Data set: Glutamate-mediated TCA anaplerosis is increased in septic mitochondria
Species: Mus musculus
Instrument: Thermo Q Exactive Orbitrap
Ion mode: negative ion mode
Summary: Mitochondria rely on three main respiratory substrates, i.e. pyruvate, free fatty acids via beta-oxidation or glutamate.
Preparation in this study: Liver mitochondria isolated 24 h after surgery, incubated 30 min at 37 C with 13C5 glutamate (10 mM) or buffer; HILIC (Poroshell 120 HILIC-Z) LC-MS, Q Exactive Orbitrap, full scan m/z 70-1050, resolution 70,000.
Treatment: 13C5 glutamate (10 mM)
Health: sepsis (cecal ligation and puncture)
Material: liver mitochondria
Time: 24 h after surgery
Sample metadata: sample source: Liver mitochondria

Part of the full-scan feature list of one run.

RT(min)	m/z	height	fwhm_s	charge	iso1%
30.47	391.273	4.1e5	6	1	27
30.48	338.211	2.2e5	6	-	-
30.49	205.155	2.2e5	2	-	-
30.49	205.155	2.0e5	2	-	-
30.50	325.195	8.3e5	7	-	-
30.51	432.223	1.7e6	5	1	23
30.51	165.041	1.1e6	6	-	-
30.51	213.187	6.7e5	11	1	15
30.51	149.010	5.3e5	5	-	-
30.51	321.221	4.2e5	5	1	23
30.51	371.292	3.2e5	7	-	-
30.52	407.189	9.5e5	7	-	-
30.52	346.251	8.3e5	6	1	23
30.52	183.012	4.5e5	7	-	-
30.52	265.182	3.9e5	6	-	-
30.52	81.298	2.0e5	7	-	-
30.53	297.244	2.1e6	19	1	20
30.53	386.238	2.1e6	5	1	21
30.53	589.391	2.3e5	6	-	-
30.53	651.376	2.0e5	5	-	-
30.54	213.075	1.9e5	9	-	-
30.55	434.238	3.2e6	5	1	24
30.55	657.460	3.1e5	10	1	49
30.55	449.353	2.6e5	20	-	-
30.55	433.333	2.5e5	6	-	-
30.56	818.503	1.1e6	88	1	33
30.56	455.423	5.5e5	16	-	-
30.56	338.271	3.7e5	7	1	27
30.56	584.491	2.5e5	10	-	-
30.56	457.377	2.5e5	6	-	-
30.56	408.192	2.3e5	6	-	-
30.57	885.545	8.6e5	120	-	-
30.57	410.238	8.4e5	5	1	24
30.57	495.274	2.0e5	8	-	-
30.58	413.376	3.2e6	6	1	26
30.58	271.229	2.0e6	6	1	17
30.58	538.424	3.7e5	6	1	32
30.58	397.356	3.5e5	6	1	25
30.59	637.542	4.8e5	13	1	43
30.59	478.403	3.0e5	6	1	35
30.59	453.287	2.9e5	3	-	-
30.59	409.345	2.4e5	11	-	-
30.59	695.631	2.3e5	6	1	50
30.59	343.286	2.1e5	7	-	-
30.60	353.175	1.3e6	5	1	17
30.60	281.258	1.1e6	5	-	-
30.60	645.305	2.8e5	6	1	31
30.60	514.380	2.4e5	6	-	-
30.60	282.244	2.3e5	6	-	-
30.61	886.549	4.0e5	122	-	-
30.61	317.213	2.0e5	5	-	-
30.62	349.237	2.2e5	20	-	-
30.63	237.187	1.0e6	5	1	20
30.63	281.236	3.3e5	10	-	-
30.63	443.387	2.9e5	9	-	-
30.63	481.332	2.1e5	18	-	-
30.64	555.274	2.7e6	5	1	31
30.64	817.500	2.3e6	88	-	-
30.64	769.501	1.7e6	34	1	42
30.65	344.245	1.8e6	7	1	17
30.65	566.481	7.0e5	6	1	37
30.65	321.244	2.7e5	13	-	-
30.66	284.224	1.5e6	7	1	16
30.66	319.229	8.2e5	8	1	20
30.66	627.540	5.5e5	19	1	45
30.66	794.504	4.2e5	32	-	-
30.66	70.314	3.9e5	13	-	-
30.66	99.926	2.4e5	63	-	-
30.66	367.245	2.3e5	49	-	-
30.66	341.271	1.9e5	11	-	-
30.66	563.506	3.5e6	9	1	42
30.66	272.224	1.2e6	5	1	17
30.66	585.488	9.9e5	12	1	43
30.66	282.245	3.3e5	14	-	-
30.66	570.285	2.6e5	5	1	58
30.66	429.335	2.5e5	8	1	41
30.66	317.226	2.2e5	9	-	-
30.67	445.256	4.9e5	18	1	24
30.67	168.176	2.9e5	5	-	-
30.67	771.507	2.2e5	21	-	-
30.67	1038.801	2.1e5	15	1	61
30.67	554.481	1.9e5	3	-	-
30.68	621.305	2.9e6	5	1	31
30.68	281.242	1.6e6	13	1	16
30.68	613.524	1.6e6	18	-	-
30.68	793.500	8.6e5	28	-	-
30.68	727.609	7.8e5	17	1	46
30.69	861.546	1.9e5	71	-	-
30.70	281.262	5.3e5	8	-	-
30.70	281.264	2.3e5	12	-	-
30.71	614.528	5.6e5	18	-	-
30.71	747.517	3.1e5	57	-	-
30.71	344.281	2.6e5	6	-	-
30.72	366.227	2.2e5	17	-	-
30.73	569.480	3.9e6	6	1	37
30.73	203.129	1.0e6	7	1	9
30.73	557.290	7.3e5	5	1	37
30.73	323.200	6.8e5	6	1	18
30.74	125.097	3.2e6	7	1	9
30.74	143.108	4.4e5	9	-	-
